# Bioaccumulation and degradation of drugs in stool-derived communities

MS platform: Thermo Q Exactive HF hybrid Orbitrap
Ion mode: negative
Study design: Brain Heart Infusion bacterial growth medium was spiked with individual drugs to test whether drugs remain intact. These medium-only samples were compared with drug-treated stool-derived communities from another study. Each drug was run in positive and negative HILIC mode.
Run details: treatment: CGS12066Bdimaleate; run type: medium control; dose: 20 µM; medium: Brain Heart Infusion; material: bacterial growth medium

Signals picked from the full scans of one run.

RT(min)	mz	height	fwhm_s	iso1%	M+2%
1.64	170.023	3.6e5	4	-	-
1.64	313.131	2.4e5	5	-	-
1.64	395.076	2.4e5	4	-	-
1.64	358.162	1.9e5	3	-	-
1.64	217.013	1.7e5	5	-	-
1.64	141.018	1.4e5	4	-	-
1.65	140.035	4.2e5	7	-	-
1.65	220.098	4.1e5	6	-	-
1.65	167.056	3.7e5	4	-	-
1.65	107.035	2.9e5	5	-	-
1.65	273.109	2.9e5	13	-	-
1.65	374.172	2.9e5	10	-	-
1.65	133.079	2.4e5	3	-	-
1.65	247.056	2.0e5	8	-	-
1.65	172.020	1.9e5	5	-	-
1.65	337.030	1.4e5	3	-	-
1.65	395.035	1.4e5	3	-	-
1.66	208.061	4.5e5	8	-	-
1.66	241.193	4.0e5	3	-	-
1.66	224.006	1.8e5	7	-	-
1.66	198.133	1.7e5	5	-	-
1.66	232.932	1.4e5	4	-	-
1.66	289.153	4.6e5	3	-	-
1.66	471.173	2.9e5	3	-	-
1.66	309.107	2.8e5	6	-	-
1.66	288.109	2.3e5	7	-	-
1.66	373.089	2.2e5	5	-	-
1.66	421.093	2.1e5	4	-	-
1.66	339.096	1.8e5	8	-	-
1.66	529.125	1.7e5	3	-	-
1.66	285.018	1.7e5	6	-	-
1.66	121.297	1.6e5	3	-	-
1.66	121.299	1.3e5	4	-	-
1.67	404.131	3.6e5	3	-	-
1.67	413.184	2.6e5	4	-	-
1.67	237.007	2.6e5	5	-	-
1.67	494.122	2.1e5	3	-	-
1.67	460.122	1.9e5	3	-	-
1.67	432.126	1.6e5	2	-	-
1.67	138.019	1.4e5	8	-	-
